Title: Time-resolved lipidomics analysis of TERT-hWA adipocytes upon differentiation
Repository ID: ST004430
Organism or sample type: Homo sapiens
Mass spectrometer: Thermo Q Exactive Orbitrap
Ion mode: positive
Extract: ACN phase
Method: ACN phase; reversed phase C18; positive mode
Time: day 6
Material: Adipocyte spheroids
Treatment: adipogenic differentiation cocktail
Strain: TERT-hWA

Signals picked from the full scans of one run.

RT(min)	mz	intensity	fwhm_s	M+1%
31.32	429.3196	6.7e4	19	-
31.32	688.5216	5.1e4	16	-
31.36	261.2428	1.3e5	767	-
31.36	391.1076	1.2e5	932	-
31.36	367.2101	5.5e4	37	-
31.40	323.1469	1.3e5	674	-
31.40	372.0663	5.6e4	98	-
31.45	644.4953	1.1e5	845	-
31.45	367.1732	9.4e4	629	-
31.45	400.8847	6.1e4	48	-
31.45	563.8221	5.3e4	21	-
31.49	429.2616	1.3e5	951	-
31.49	293.2100	7.7e4	813	-
31.49	399.2499	7.2e4	1015	-
31.49	309.2838	6.6e4	64	-
31.49	538.8004	5.5e4	42	-
31.54	281.1364	1.0e5	767	-
31.54	286.1652	6.1e4	69	-
31.54	672.5260	6.0e4	34	-
31.54	316.2120	5.2e4	32	-
31.58	346.0320	6.1e4	26	-
31.58	380.2284	6.0e4	58	-
31.58	352.2340	5.4e4	37	-
31.62	497.3980	8.0e4	283	-
31.62	463.1316	6.9e4	376	-
31.62	301.9883	6.8e4	101	-
31.62	585.4496	6.4e4	74	-
31.62	323.1821	6.1e4	48	-
31.62	568.3255	6.0e4	24	-
31.62	280.1756	5.0e4	11	-
31.67	750.7942	9.7e4	217	-
31.67	371.1014	5.1e4	21	-
31.67	545.8937	5.1e4	58	-
31.71	289.1776	6.2e4	265	-
31.71	258.2069	6.0e4	48	-
31.71	374.0634	5.9e4	26	-
31.76	255.1958	1.3e5	903	-
31.76	477.3331	7.4e4	53	-
31.76	774.2740	6.4e4	37	-
31.76	626.2121	6.4e4	26	-
31.76	290.2772	5.5e4	21	-
31.76	495.8343	5.0e4	13	-
31.80	271.1532	1.1e5	863	-
31.80	383.1688	8.8e4	754	-
31.80	480.1585	7.9e4	847	-
31.80	455.3139	7.4e4	722	-
31.80	409.9181	7.4e4	238	-
31.80	267.2320	6.3e4	48	-
31.80	369.2974	5.9e4	95	-
31.80	322.2956	5.7e4	56	-
31.80	391.3110	5.0e4	42	-
31.85	308.9405	1.3e5	371	-
31.85	381.1889	1.0e5	733	-
31.85	497.4250	9.6e4	765	-
31.85	310.2004	6.5e4	58	-
31.85	279.1940	5.6e4	69	-
31.85	493.8945	5.4e4	19	-
31.89	353.1574	7.7e4	735	-
31.89	538.1463	6.0e4	95	-
31.89	456.8475	5.7e4	42	-
31.89	302.1597	5.2e4	26	-
31.93	534.8633	1.5e5	384	-
31.93	306.9435	1.3e5	387	-
31.93	682.8069	1.2e5	193	-
31.93	287.9618	1.1e5	387	-
31.93	252.1890	1.1e5	783	-
31.93	319.2845	7.0e4	122	-
31.93	560.5217	6.2e4	69	-
31.93	429.3194	6.1e4	32	-
31.93	272.2224	5.9e4	48	-
31.98	527.4356	1.5e5	924	-
31.98	752.7912	7.0e4	87	-
31.98	307.3042	6.0e4	19	-
31.98	304.2124	5.7e4	37	-
32.02	538.1635	6.3e4	58	-
32.02	832.2416	6.2e4	40	-
32.02	478.9273	6.0e4	95	-
32.02	563.8221	5.1e4	13	-
32.07	613.1840	6.3e4	37	-
32.11	251.1634	1.0e5	797	-
32.11	344.0352	5.7e4	16	-
32.11	268.1992	5.2e4	29	-
32.15	567.3219	1.4e5	876	-
32.15	305.2454	8.4e4	204	-
32.15	684.8041	7.5e4	220	-
32.15	276.2618	5.6e4	34	-
32.15	359.2055	5.3e4	21	-
32.15	489.8764	4.9e4	16	-
32.20	267.1580	1.4e5	860	-
32.20	488.9563	1.1e5	159	-
32.20	331.2235	1.0e5	956	-
32.20	616.8163	9.5e4	223	-
32.20	563.3710	7.5e4	27	-
32.20	555.4663	7.2e4	138	-
32.20	441.2105	6.4e4	217	-
32.20	327.3819	6.1e4	34	-
32.20	493.8945	5.6e4	24	-
32.20	352.2339	5.6e4	42	-
32.24	562.5206	6.8e4	53	-
32.24	357.9192	6.3e4	16	-
32.24	346.0319	5.9e4	40	-
32.24	341.0938	5.6e4	21	-
32.29	327.1785	1.2e5	760	-
32.29	420.9686	9.8e4	247	-
32.29	325.1994	9.7e4	709	-
32.29	513.3717	7.3e4	180	-
32.29	351.1782	6.8e4	775	-
32.29	702.5370	6.6e4	473	-
32.29	305.1721	5.5e4	130	-
32.29	328.2485	5.4e4	29	-
32.29	374.3270	5.3e4	45	-
32.33	251.1263	1.4e5	860	-
32.33	293.1730	1.3e5	927	-
32.33	385.2354	1.0e5	970	-
32.33	276.1445	6.2e4	27	-
32.33	371.1013	5.3e4	21	-
32.33	316.2121	5.3e4	29	-
32.33	311.2948	5.1e4	48	-
32.33	353.2298	5.0e4	16	-
32.38	480.8413	1.5e5	1253	-
32.38	251.2006	1.4e5	674	-
32.38	352.9833	1.1e5	318	-
32.38	385.1544	1.1e5	254	-
32.38	641.8383	9.0e4	223	-
32.38	330.2640	6.0e4	40	-
32.38	495.8344	5.6e4	32	-
32.38	476.4188	5.5e4	24	-
32.38	628.1934	5.5e4	29	-
32.38	307.1518	5.2e4	48	-
32.42	311.2561	1.3e5	1061	-
32.42	573.8509	1.2e5	241	-
32.42	392.2285	6.3e4	16	-
32.42	672.5264	6.0e4	19	-
32.42	310.2002	5.4e4	16	-
32.46	505.8636	1.5e5	257	-
32.46	309.1677	9.2e4	813	-
32.46	777.8130	7.2e4	77	-
32.46	588.5529	7.1e4	64	-
32.46	283.1754	6.0e4	106	-
32.46	626.2121	5.5e4	19	-
32.46	256.0795	5.2e4	29	-
32.46	468.8726	5.2e4	16	-
32.46	442.2150	4.8e4	21	-
32.51	818.7813	7.8e4	140	-
32.51	272.2587	5.7e4	53	-
32.55	432.2814	5.7e4	16	-
32.60	629.8631	1.5e5	11	-
32.60	1003.7929	1.5e5	11	-
32.60	1032.7723	1.5e5	16	-
32.60	257.1363	1.4e5	43	-
32.60	277.9105	1.4e5	24	-
32.60	443.3347	1.4e5	16	-
32.60	295.1518	1.4e5	919	-
32.60	787.8421	1.4e5	16	-
32.60	762.8205	1.3e5	13	-
32.60	355.2816	1.2e5	66	-
32.60	816.8418	1.2e5	11	-
32.60	259.1528	1.2e5	334	-
32.60	830.8080	1.2e5	40	-
32.60	315.1786	1.1e5	157	-
32.60	1100.7580	1.1e5	11	-
32.60	748.8548	1.1e5	19	-
32.60	345.8978	1.1e5	16	-
32.60	481.8731	1.1e5	11	-
32.60	399.3086	1.0e5	244	-
32.60	966.7846	9.6e4	13	-
32.60	271.1897	9.1e4	669	-
32.60	283.9731	9.0e4	29	-
32.60	884.8314	8.6e4	11	-
32.60	269.0745	7.2e4	83	-
32.60	462.1471	7.1e4	146	-
32.60	952.8182	6.2e4	16	-
32.64	1043.3043	1.5e5	8	160
32.64	334.2226	1.3e5	16	-
32.64	413.8854	1.3e5	13	-
32.64	284.3314	1.2e5	21	-
32.64	1077.2968	1.2e5	8	-
32.64	358.2509	1.1e5	14	-
32.64	270.9779	1.0e5	11	-
32.64	1111.2909	9.1e4	8	191
32.64	331.2099	6.3e4	14	-
32.69	912.7820	1.5e5	16	-
32.69	807.8226	1.4e5	14	-
32.69	982.8022	1.4e5	8	-
32.69	914.8147	1.4e5	14	108
32.69	922.8010	1.3e5	14	70
32.69	990.7886	1.3e5	11	-
32.69	1011.7850	1.3e5	11	-
32.69	980.7684	1.3e5	16	-
32.69	977.7906	1.2e5	11	-
32.69	276.1920	1.1e5	11	-
32.69	671.8490	1.1e5	11	-
32.69	637.8550	1.1e5	8	-
32.69	255.9784	1.0e5	8	-
32.69	705.8425	9.9e4	14	-
32.69	468.8913	8.1e4	11	-
32.69	325.2208	8.1e4	14	-
32.69	1048.7562	7.5e4	16	-
32.69	1118.7782	7.4e4	8	-
32.69	1126.7644	6.7e4	11	-
32.69	399.1786	6.6e4	16	-
32.69	315.0845	6.3e4	16	-
32.69	642.8640	6.1e4	11	-
32.73	252.1446	7.9e4	11	-
32.73	815.8098	5.5e4	14	-
32.73	951.7851	4.4e4	11	-
32.78	285.0489	3.3e4	27	-
32.82	782.8090	3.4e4	14	-
32.82	850.7971	3.4e4	11	-
32.82	252.1600	3.2e4	33	-
32.82	918.7858	2.7e4	14	-
32.87	442.8706	9.0e4	19	-
32.87	510.8582	7.7e4	16	-
32.87	578.8456	6.8e4	14	-
32.87	646.8330	5.8e4	14	-
32.87	714.8207	4.1e4	14	-
32.87	512.8534	2.9e4	14	-
32.87	580.8408	2.4e4	14	-
32.92	306.8952	8.9e4	22	-
32.92	374.8828	7.3e4	19	-
32.92	308.8907	3.5e4	22	-
32.92	444.8658	3.2e4	19	-
32.92	376.8783	2.9e4	16	-
32.92	698.7933	2.3e4	22	-
32.92	409.9216	2.0e4	22	-
32.92	764.8347	1.9e4	19	-
32.92	505.8627	1.8e4	19	-
32.92	792.7826	1.7e4	11	-
32.92	477.9092	1.6e4	16	-
32.92	720.7775	1.5e4	11	-
32.92	788.7657	1.5e4	11	-
32.92	575.8491	1.4e4	11	-
32.92	902.7528	1.4e4	11	-
32.96	562.8188	3.2e4	25	-
32.96	448.8273	3.1e4	25	-
32.96	618.8391	2.8e4	27	-
32.96	630.8065	2.8e4	22	-
32.96	850.7526	2.5e4	16	-
32.96	266.1016	2.4e4	27	-
32.96	754.8137	2.3e4	16	-
32.96	584.8027	2.3e4	19	-
32.96	696.8474	2.3e4	22	-
32.96	576.8460	2.1e4	22	-
32.96	303.8978	1.9e4	22	-
32.96	766.7801	1.9e4	22	-
32.96	439.8734	1.9e4	19	-
32.96	822.8008	1.8e4	16	-
32.96	652.7900	1.8e4	25	-
32.96	834.7656	1.7e4	19	-
32.96	371.8857	1.5e4	22	-
32.96	466.8792	1.4e4	16	-
32.96	890.7884	1.4e4	11	-
32.96	341.9338	1.4e4	16	-
32.96	273.9460	1.3e4	36	-
32.96	507.8609	1.3e4	11	-
32.96	564.8168	1.1e4	11	-
33.01	646.7923	4.2e4	22	-
33.01	494.8310	4.1e4	27	-
33.01	550.8522	3.4e4	30	-
33.01	714.7787	3.2e4	19	-
33.01	628.8606	3.1e4	25	-
33.01	782.7653	3.0e4	16	-
33.01	686.8267	2.8e4	19	-
33.01	380.8395	2.7e4	41	-
33.01	516.8152	2.7e4	22	-
33.01	437.8752	1.6e4	22	-
33.01	302.8918	1.5e4	52	-
33.01	398.8916	1.3e4	30	-
33.01	838.7802	1.3e4	14	-
33.01	526.7896	1.1e4	22	-
33.01	453.8621	1.1e4	28	-
33.01	718.7786	1.1e4	17	-
33.05	510.8162	7.9e4	30	-
33.05	578.8041	6.1e4	25	-
33.05	414.8779	5.0e4	33	-
33.05	482.8651	3.9e4	30	-
33.05	312.8520	2.1e4	58	-
33.05	652.7495	1.8e4	16	-
33.05	692.7820	1.8e4	30	-
33.05	370.8783	1.3e4	17	-
33.05	369.8874	1.2e4	17	-
33.05	704.7504	1.1e4	17	-
33.10	346.8896	5.5e4	44	18
33.10	390.8142	1.8e4	27	-
33.10	770.7931	1.7e4	22	-
33.10	458.8021	1.6e4	25	-
33.10	650.7909	1.4e4	19	-
33.10	538.8788	1.2e4	25	-
33.10	472.8364	1.2e4	19	-
33.10	330.9038	1.0e4	33	-
33.14	278.9016	6.1e4	68	13
33.14	420.8340	2.7e4	36	-
33.14	488.8207	2.1e4	22	-
33.14	568.7753	1.7e4	30	-
33.14	470.8917	1.5e4	77	-
33.14	636.7639	1.4e4	19	-
33.14	454.7837	1.1e4	44	-
33.14	312.1662	1.1e4	66	-
33.14	376.8356	1.1e4	16	-
33.14	445.8301	9.8e3	14	-
33.14	309.8545	9.7e3	41	-
33.14	522.7719	9.7e3	33	-
33.14	351.8548	9.5e3	68	-
33.14	680.8101	8.4e3	11	-
33.19	262.9162	1.1e4	25	-
33.24	352.8459	4.5e4	47	-
33.24	270.9717	2.9e4	66	-
33.24	404.8487	1.2e4	36	-
33.24	574.7320	8.9e3	52	-
33.24	254.1395	7.8e3	17	-
33.28	386.7959	1.6e4	71	-
33.28	544.8328	1.3e4	96	-
33.28	612.8231	1.1e4	55	-
33.28	398.8127	9.0e3	17	-
33.28	251.9407	7.6e3	30	-
33.33	330.8635	3.1e4	63	-
33.33	476.8479	1.5e4	63	-
33.33	258.9302	1.4e4	66	-
33.33	408.8600	1.1e4	30	-
33.33	476.3082	9.3e3	49	-
33.33	656.7480	9.2e3	19	-
33.33	442.8834	8.8e3	22	-
33.37	402.9034	1.8e4	77	-
33.37	282.2078	8.1e3	19	-
33.42	622.7386	1.3e4	76	-
33.42	636.7046	1.0e4	19	-
33.42	482.8038	9.7e3	38	-
33.42	618.7777	8.5e3	19	-
33.46	472.7954	1.4e4	55	-
33.46	660.6849	1.2e4	66	-
33.51	428.7973	1.2e4	96	-
33.51	550.7873	1.1e4	95	-
33.51	497.8326	9.9e3	41	-
33.55	329.3252	7.6e3	41	-
33.60	334.9156	1.2e4	68	-
33.60	372.2390	8.4e3	41	-
33.65	458.8607	1.8e4	74	-
33.65	704.6490	1.3e4	66	-
33.65	433.8200	1.2e4	76	-
33.65	714.7194	9.6e3	24	-
33.65	389.9468	8.7e3	24	-
33.65	316.9294	8.6e3	33	-
33.65	508.7402	8.5e3	19	-
33.65	491.8124	8.4e3	25	-
33.65	324.2025	8.4e3	24	-
33.65	400.9302	6.9e3	14	-
33.69	525.8646	1.8e4	90	-
33.69	292.9428	1.5e4	74	-
33.69	646.7302	1.2e4	66	-
33.69	526.7673	1.1e4	38	-
33.69	556.7079	1.1e4	60	-
33.69	370.8190	1.1e4	30	-
33.69	260.0020	9.8e3	41	-
33.69	334.2594	9.2e3	27	-
33.69	652.6873	8.5e3	30	-
33.74	280.1758	1.1e4	58	-
33.74	504.7462	9.2e3	41	-
33.78	514.7550	1.2e4	52	-
33.78	376.8211	1.0e4	49	-
33.78	296.8747	1.0e4	63	-
33.83	638.7022	1.2e4	68	-
33.83	360.9061	1.2e4	74	-
33.83	414.7758	1.0e4	49	-
33.83	338.2180	9.3e3	57	-
33.87	307.2474	1.0e4	88	-
33.87	356.2438	8.6e3	44	-
33.92	498.7833	1.4e4	79	-
33.92	634.7577	1.3e4	82	-
33.92	416.9075	1.3e4	76	-
33.92	409.8494	9.6e3	46	-
33.92	702.7451	9.0e3	55	-
33.92	376.2702	8.3e3	22	-
33.97	315.9087	1.1e4	60	-
33.97	356.8493	1.0e4	65	-
33.97	296.8646	9.6e3	41	-
33.97	386.2544	9.1e3	63	-
33.97	271.1700	9.0e3	11	-
33.97	428.7786	8.7e3	33	-
34.01	329.8888	1.1e4	38	-
34.01	311.1851	9.3e3	22	-
34.01	568.7145	9.2e3	55	-
34.01	388.3428	8.9e3	44	-
34.01	399.9278	8.6e3	19	-
34.06	726.6316	1.4e4	60	-
34.06	442.7537	1.1e4	68	-
34.10	644.7200	1.8e4	96	-
34.10	342.9633	1.1e4	71	-
34.10	610.1852	9.4e3	68	-
34.15	455.8026	1.0e4	49	-
34.15	370.8185	1.0e4	19	-
34.19	274.2382	1.3e4	104	-
34.19	578.6901	1.0e4	55	-
34.24	282.2077	1.0e4	33	-
34.24	344.1862	1.0e4	11	-
34.24	337.8906	9.2e3	22	-
34.28	600.6720	1.1e4	63	-
34.33	385.8126	1.1e4	44	-
34.33	696.7877	9.8e3	71	-
34.37	293.2109	1.2e4	101	-
34.37	380.2651	9.9e3	30	-
